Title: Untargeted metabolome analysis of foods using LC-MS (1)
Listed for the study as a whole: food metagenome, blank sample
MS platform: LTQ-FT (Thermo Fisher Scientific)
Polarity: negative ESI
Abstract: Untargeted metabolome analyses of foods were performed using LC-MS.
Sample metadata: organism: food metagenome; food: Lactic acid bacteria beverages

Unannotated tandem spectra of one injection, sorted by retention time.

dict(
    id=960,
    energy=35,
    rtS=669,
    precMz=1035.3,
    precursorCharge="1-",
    data=[(961.9,1000),(958.0,304),(874.4,673),(814.8,266)]
)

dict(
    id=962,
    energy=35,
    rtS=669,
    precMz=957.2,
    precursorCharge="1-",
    data=[(937.5,313),(911.4,204),(872.7,258),(870.5,763),(867.0,144),(859.5,179),(845.4,517),(829.1,426),(816.2,383),(799.0,349),(795.2,739),(788.9,252),(749.0,197),(731.0,683),(665.3,1000),(637.7,390),(631.2,654),(614.9,700),(576.8,144),(552.8,348),(333.2,293),(289.1,216)]
)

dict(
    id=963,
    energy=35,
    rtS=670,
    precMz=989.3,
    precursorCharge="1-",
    data=[(971.1,340),(929.0,214),(911.4,431),(869.4,666),(848.9,142),(848.1,106),(827.2,1000),(808.9,192),(767.0,498),(749.1,608),(745.2,98),(731.1,82),(707.3,160),(664.8,94),(663.9,249),(633.0,89),(605.1,88),(545.2,430),(503.1,481),(383.2,94),(340.9,294),(323.1,563)]
)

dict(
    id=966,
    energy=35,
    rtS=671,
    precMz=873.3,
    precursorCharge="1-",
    data=[(855.0,627),(843.0,208),(836.9,214),(826.9,1000),(813.0,234),(792.3,120),(783.1,141),(775.3,220),(761.7,167),(743.2,60),(711.2,126),(637.7,174),(632.7,88),(583.4,365),(522.2,84),(513.0,56),(461.4,75),(421.2,137),(368.9,106),(350.9,151),(322.2,88),(300.2,99)]
)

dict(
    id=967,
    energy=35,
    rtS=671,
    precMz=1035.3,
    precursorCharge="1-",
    data=[(1018.0,519),(999.9,559),(997.2,1000),(976.8,273),(962.9,311),(955.2,613),(951.8,209),(924.9,465),(916.2,254),(874.1,299),(856.5,562),(764.2,230),(752.2,261),(712.6,389),(710.8,414),(693.8,348),(685.8,201),(614.2,213),(613.2,549),(545.5,217),(476.2,299),(323.2,189)]
)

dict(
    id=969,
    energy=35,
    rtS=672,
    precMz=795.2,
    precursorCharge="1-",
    data=[(771.7,44),(771.1,87),(749.0,1000),(735.3,60),(734.2,113),(713.2,52),(710.9,86),(703.5,62),(696.6,43),(674.7,73),(671.1,49),(665.2,78),(658.8,49),(658.1,119),(632.2,143),(629.1,92),(599.3,41),(596.5,43),(586.7,87),(541.2,94),(291.0,44),(290.1,403)]
)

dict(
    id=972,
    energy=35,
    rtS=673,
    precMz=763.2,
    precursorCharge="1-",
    data=[(745.2,201),(703.3,67),(665.2,102),(601.2,58),(587.0,119),(545.3,483),(503.0,723),(485.1,59),(443.0,554),(424.9,58),(412.7,103),(383.3,1000),(341.1,454),(323.1,87),(221.1,48)]
)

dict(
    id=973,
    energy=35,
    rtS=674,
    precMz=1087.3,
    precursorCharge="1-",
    data=[(1069.3,977),(1027.3,31),(989.3,45),(911.3,105),(869.3,1000),(827.1,138),(767.0,78),(749.3,250),(707.2,226),(665.1,72),(604.9,43),(587.1,60),(545.2,478),(503.0,72),(383.2,81),(341.1,52),(323.2,112)]
)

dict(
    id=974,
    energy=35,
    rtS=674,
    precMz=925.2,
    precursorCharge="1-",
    data=[(907.4,500),(865.3,54),(827.2,71),(763.1,38),(749.1,208),(707.3,1000),(665.1,239),(605.0,165),(587.2,230),(586.5,38),(545.3,324),(503.0,432),(443.0,115),(383.2,356),(341.0,135),(323.1,161),(259.1,41)]
)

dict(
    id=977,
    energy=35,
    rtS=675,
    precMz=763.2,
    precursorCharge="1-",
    data=[(745.3,238),(703.3,44),(665.1,46),(601.2,58),(587.2,96),(545.2,457),(503.0,648),(485.2,36),(443.0,502),(425.1,48),(412.7,130),(383.2,1000),(341.0,514),(323.2,113),(221.2,48)]
)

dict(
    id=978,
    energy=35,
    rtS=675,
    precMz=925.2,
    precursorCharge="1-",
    data=[(907.4,602),(865.3,53),(827.2,104),(763.2,36),(749.2,195),(707.3,1000),(665.1,241),(605.1,163),(587.1,274),(545.2,401),(503.1,479),(485.3,82),(443.0,137),(425.0,46),(412.8,35),(383.2,382),(341.0,183),(323.1,222)]
)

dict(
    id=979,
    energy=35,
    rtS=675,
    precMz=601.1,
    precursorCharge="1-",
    data=[(583.3,341),(541.3,184),(503.2,255),(443.0,115),(439.2,273),(425.0,107),(383.2,1000),(380.0,74),(341.0,782),(323.2,130),(311.0,57),(305.2,39),(300.1,127),(281.0,67),(259.1,402),(221.1,281),(179.0,330)]
)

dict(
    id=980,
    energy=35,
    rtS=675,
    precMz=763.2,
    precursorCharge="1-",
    data=[(746.3,90),(745.3,248),(704.4,54),(703.3,52),(666.2,47),(665.1,110),(601.2,134),(588.2,49),(587.0,168),(546.2,208),(545.3,473),(504.1,208),(503.0,683),(444.1,134),(442.9,563),(424.9,49),(412.9,174),(384.2,243),(383.2,1000),(342.0,125),(341.0,517),(323.2,120)]
)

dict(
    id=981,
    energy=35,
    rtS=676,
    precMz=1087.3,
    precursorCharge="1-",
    data=[(1069.4,825),(989.3,51),(911.2,62),(869.3,1000),(827.2,98),(767.1,52),(749.3,272),(707.4,250),(665.2,51),(664.6,31),(604.9,61),(587.1,92),(545.3,421),(503.3,36),(383.1,59),(323.2,95)]
)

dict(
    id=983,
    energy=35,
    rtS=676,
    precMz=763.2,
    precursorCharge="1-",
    data=[(745.3,216),(703.2,80),(665.2,104),(601.3,76),(587.0,142),(545.2,518),(503.1,739),(485.1,63),(443.1,390),(442.5,86),(425.0,41),(412.8,128),(383.2,1000),(341.1,383),(323.1,147),(221.1,53)]
)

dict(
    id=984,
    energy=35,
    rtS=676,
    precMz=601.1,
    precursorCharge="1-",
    data=[(583.2,340),(541.2,206),(503.2,251),(442.9,183),(439.2,479),(424.8,204),(421.2,31),(383.2,1000),(380.1,38),(341.2,728),(340.5,123),(323.1,158),(300.2,95),(280.9,71),(259.0,398),(250.8,34),(221.1,323),(179.0,366)]
)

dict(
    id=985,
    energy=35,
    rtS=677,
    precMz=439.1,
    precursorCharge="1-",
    data=[(421.1,718),(379.1,96),(341.3,273),(340.4,45),(280.8,39),(262.9,118),(259.1,39),(258.0,80),(178.9,354),(161.1,1000)]
)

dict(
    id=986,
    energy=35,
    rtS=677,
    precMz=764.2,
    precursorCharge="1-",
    data=[(746.3,71),(745.3,289),(703.3,61),(665.3,147),(601.2,117),(588.1,37),(587.1,160),(546.3,133),(545.3,539),(504.0,144),(503.0,947),(485.0,66),(444.0,93),(442.9,678),(425.0,71),(412.9,121),(384.2,151),(383.2,1000),(342.1,47),(341.0,521),(323.2,170),(221.2,49)]
)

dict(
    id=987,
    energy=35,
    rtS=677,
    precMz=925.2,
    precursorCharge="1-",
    data=[(907.4,531),(865.3,66),(827.4,97),(763.4,35),(749.2,184),(707.3,1000),(665.1,232),(604.9,127),(587.2,256),(545.2,414),(503.0,423),(485.3,108),(443.1,143),(413.0,36),(383.2,419),(341.1,188),(323.1,268)]
)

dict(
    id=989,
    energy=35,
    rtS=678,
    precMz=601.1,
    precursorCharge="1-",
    data=[(583.3,276),(541.3,167),(523.3,35),(503.2,146),(443.0,96),(439.1,434),(424.9,143),(383.3,939),(341.0,1000),(323.2,157),(300.1,94),(280.9,73),(259.1,234),(221.1,258),(179.0,251)]
)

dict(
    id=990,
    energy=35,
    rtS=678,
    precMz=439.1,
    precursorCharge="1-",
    data=[(421.2,1000),(379.1,429),(341.0,282),(262.2,38),(259.1,36),(179.0,427),(160.9,966),(149.4,60),(143.0,67)]
)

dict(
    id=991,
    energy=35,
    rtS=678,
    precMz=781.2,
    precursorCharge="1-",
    data=[(763.1,48),(736.6,101),(731.3,1000),(721.2,212),(683.3,429),(623.0,211),(620.2,131),(563.3,191),(457.0,58),(439.3,94),(421.3,194),(259.0,98)]
)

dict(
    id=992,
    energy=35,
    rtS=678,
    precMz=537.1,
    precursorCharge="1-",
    data=[(439.1,1000),(195.0,195),(177.0,72)]
)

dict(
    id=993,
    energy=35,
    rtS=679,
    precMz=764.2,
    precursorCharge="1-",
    data=[(746.3,179),(745.2,236),(666.3,81),(665.2,182),(602.1,109),(601.2,134),(588.1,67),(587.1,89),(546.2,324),(545.3,475),(504.1,318),(503.0,728),(444.0,202),(443.0,551),(424.9,72),(412.8,118),(384.2,399),(383.2,1000),(342.0,170),(341.0,537),(323.2,245),(221.1,105)]
)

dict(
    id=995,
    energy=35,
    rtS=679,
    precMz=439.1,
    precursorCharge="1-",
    data=[(421.1,971),(379.2,708),(341.3,104),(280.9,42),(277.3,173),(262.7,193),(259.1,160),(179.0,379),(161.0,1000),(143.0,125),(131.1,36)]
)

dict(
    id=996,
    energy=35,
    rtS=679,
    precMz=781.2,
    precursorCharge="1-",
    data=[(683.4,246),(503.0,1000),(421.2,491),(341.1,310),(259.2,713),(208.8,492)]
)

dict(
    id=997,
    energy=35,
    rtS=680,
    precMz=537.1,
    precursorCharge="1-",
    data=[(439.1,1000),(194.9,176),(176.9,73)]
)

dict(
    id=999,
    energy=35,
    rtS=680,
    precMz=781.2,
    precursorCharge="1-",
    data=[(761.9,53),(563.4,45),(503.2,50),(439.1,1000),(421.2,67)]
)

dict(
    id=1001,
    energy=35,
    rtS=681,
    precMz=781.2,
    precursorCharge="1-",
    data=[(683.3,623),(439.2,1000),(421.4,646)]
)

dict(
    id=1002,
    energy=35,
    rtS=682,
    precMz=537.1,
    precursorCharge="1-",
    data=[(439.2,1000),(194.9,174),(177.0,62)]
)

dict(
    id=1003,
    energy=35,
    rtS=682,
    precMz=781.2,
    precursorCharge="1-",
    data=[(762.1,307),(683.1,166),(554.3,545),(439.2,1000),(421.3,345)]
)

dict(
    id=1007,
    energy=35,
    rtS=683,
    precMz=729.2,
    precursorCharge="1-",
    data=[(381.2,1000),(325.3,255)]
)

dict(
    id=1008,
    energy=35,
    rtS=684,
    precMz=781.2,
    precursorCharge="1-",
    data=[(601.4,40),(439.2,1000),(259.0,49)]
)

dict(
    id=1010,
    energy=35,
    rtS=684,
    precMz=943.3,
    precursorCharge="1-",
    data=[(923.6,1000),(505.0,334),(437.1,885)]
)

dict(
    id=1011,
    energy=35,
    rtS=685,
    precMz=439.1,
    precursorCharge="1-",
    data=[(422.4,33),(421.2,784),(380.2,34),(379.2,656),(341.0,169),(310.7,31),(280.8,65),(277.0,139),(262.9,118),(251.0,52),(221.1,42),(179.0,526),(160.9,1000),(143.1,49)]
)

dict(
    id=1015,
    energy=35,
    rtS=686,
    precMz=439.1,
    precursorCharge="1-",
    data=[(422.3,179),(421.2,819),(380.2,89),(379.1,521),(361.3,33),(342.5,43),(341.2,303),(323.2,93),(277.2,320),(262.5,76),(258.9,96),(180.2,48),(179.0,489),(162.0,48),(161.0,1000),(142.7,45)]
)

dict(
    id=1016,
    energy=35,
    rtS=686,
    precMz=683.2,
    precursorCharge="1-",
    data=[(503.2,48),(341.2,1000),(323.0,139)]
)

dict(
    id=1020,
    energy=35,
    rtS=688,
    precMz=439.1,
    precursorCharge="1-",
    data=[(421.1,523),(379.1,432),(341.0,200),(323.1,109),(281.0,126),(277.1,103),(262.8,88),(258.9,46),(221.1,112),(179.0,537),(161.0,1000),(142.9,69)]
)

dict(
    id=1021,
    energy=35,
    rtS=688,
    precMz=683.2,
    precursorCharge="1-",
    data=[(622.7,38),(604.5,114),(593.3,245),(503.3,514),(341.0,1000),(322.8,94)]
)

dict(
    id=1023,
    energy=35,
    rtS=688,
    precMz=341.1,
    data=[(341.4,104),(323.3,1000),(276.2,71),(275.4,80),(269.0,60),(261.4,82),(249.1,68),(239.1,147),(221.0,86),(212.9,116),(199.1,292),(197.1,120),(186.3,62),(185.0,472),(184.0,710),(182.9,838),(179.0,523),(172.0,110),(171.1,123),(161.0,233),(112.9,67),(100.9,166)]
)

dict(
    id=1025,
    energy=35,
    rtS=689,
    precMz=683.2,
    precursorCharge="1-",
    data=[(623.1,118),(605.0,132),(503.1,52),(341.2,1000),(340.6,220),(323.3,43),(280.9,68)]
)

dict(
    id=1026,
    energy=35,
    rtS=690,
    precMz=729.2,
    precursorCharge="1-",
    data=[(395.4,1000)]
)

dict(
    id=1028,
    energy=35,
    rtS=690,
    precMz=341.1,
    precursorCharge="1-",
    data=[(323.2,281),(311.2,126),(280.8,101),(261.1,47),(242.3,73),(240.2,39),(239.0,110),(225.5,95),(221.1,243),(213.2,131),(212.1,102),(199.0,566),(198.2,144),(197.3,133),(185.1,261),(184.0,800),(182.9,1000),(179.0,604),(161.0,199),(143.1,72),(124.8,53),(119.1,49)]
)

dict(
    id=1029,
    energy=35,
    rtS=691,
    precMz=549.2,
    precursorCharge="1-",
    data=[(503.1,1000),(471.4,64),(425.3,107),(323.3,286)]
)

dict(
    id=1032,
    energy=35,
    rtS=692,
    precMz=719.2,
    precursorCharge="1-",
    data=[(675.0,1000)]
)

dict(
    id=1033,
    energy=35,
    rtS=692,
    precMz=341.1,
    data=[(341.5,97),(323.2,368),(311.3,77),(310.6,46),(297.1,39),(275.7,161),(240.9,299),(221.1,162),(199.0,389),(197.1,125),(186.1,40),(185.1,493),(184.1,1000),(183.0,717),(179.1,271),(171.1,58),(170.0,156),(161.1,100),(148.8,107),(142.9,318),(113.0,120),(101.0,58)]
)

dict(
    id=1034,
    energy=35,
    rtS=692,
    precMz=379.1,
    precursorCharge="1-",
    data=[(342.1,60),(341.2,72),(280.6,51),(263.0,73),(221.1,40),(180.1,99),(179.0,450),(163.0,34),(162.0,181),(161.0,1000),(143.0,65)]
)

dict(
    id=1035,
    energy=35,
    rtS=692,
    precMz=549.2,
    data=[(503.7,579),(503.1,1000),(424.3,238)]
)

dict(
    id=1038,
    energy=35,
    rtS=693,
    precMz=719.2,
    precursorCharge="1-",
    data=[(694.5,1000)]
)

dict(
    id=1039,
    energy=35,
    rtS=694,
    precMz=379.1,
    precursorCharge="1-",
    data=[(342.1,52),(341.0,116),(280.8,67),(262.6,84),(221.1,42),(180.0,88),(178.9,511),(162.0,188),(160.9,1000),(142.9,76),(118.9,31)]
)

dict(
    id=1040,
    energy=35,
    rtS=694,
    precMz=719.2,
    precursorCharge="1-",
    data=[(361.0,1000)]
)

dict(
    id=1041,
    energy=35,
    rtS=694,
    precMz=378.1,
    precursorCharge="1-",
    data=[(340.9,177),(280.9,60),(262.7,80),(221.0,34),(180.1,90),(178.9,461),(162.0,151),(160.9,1000),(143.0,71)]
)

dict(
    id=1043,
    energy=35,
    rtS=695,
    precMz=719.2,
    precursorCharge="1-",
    data=[(700.5,556),(490.2,1000)]
)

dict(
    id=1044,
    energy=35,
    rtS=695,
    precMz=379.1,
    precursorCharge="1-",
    data=[(342.0,62),(340.9,152),(280.9,65),(262.8,76),(221.0,63),(180.0,78),(178.9,498),(163.0,55),(162.0,155),(161.0,1000),(142.9,77)]
)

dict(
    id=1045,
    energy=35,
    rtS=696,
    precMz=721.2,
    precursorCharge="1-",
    data=[(700.8,586),(441.5,1000)]
)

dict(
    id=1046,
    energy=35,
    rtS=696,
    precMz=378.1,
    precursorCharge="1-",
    data=[(341.0,193),(280.9,81),(262.7,89),(221.1,43),(179.0,510),(162.0,41),(161.0,1000),(143.1,50)]
)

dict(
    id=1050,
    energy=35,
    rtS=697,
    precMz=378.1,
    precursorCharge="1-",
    data=[(342.0,56),(341.1,183),(323.1,31),(282.0,33),(280.8,65),(263.7,55),(262.8,73),(221.0,73),(180.0,98),(178.9,507),(162.1,210),(161.0,1000),(144.1,34),(143.0,88),(118.9,33),(113.0,38)]
)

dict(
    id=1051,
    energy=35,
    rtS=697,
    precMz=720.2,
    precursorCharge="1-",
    data=[(701.6,1000),(660.2,133)]
)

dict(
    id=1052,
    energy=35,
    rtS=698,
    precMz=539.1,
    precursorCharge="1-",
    data=[(503.2,631),(485.0,55),(443.2,117),(425.0,279),(383.2,254),(341.0,1000),(323.2,124),(281.1,53),(250.7,52),(221.0,135),(178.9,374),(161.1,138)]
)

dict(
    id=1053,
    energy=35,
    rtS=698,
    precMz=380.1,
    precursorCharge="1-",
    data=[(342.1,31),(341.0,217),(323.2,34),(280.9,94),(262.7,62),(221.1,46),(181.1,32),(180.0,66),(178.9,521),(163.0,34),(162.0,92),(161.0,1000),(143.0,74)]
)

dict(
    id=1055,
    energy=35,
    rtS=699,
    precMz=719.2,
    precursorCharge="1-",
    data=[(700.2,1000),(489.9,65)]
)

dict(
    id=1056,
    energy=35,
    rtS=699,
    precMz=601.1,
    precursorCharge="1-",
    data=[(583.3,397),(541.2,167),(503.1,229),(443.0,75),(439.2,598),(425.1,267),(383.2,677),(341.0,1000),(323.2,156),(311.0,47),(281.0,75),(259.0,633),(221.1,304),(179.0,362)]
)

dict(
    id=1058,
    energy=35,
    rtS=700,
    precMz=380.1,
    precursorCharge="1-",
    data=[(342.0,30),(341.1,190),(323.1,34),(281.0,76),(262.8,100),(221.1,62),(179.9,62),(178.9,521),(162.9,45),(162.0,93),(160.9,1000),(142.9,45)]
)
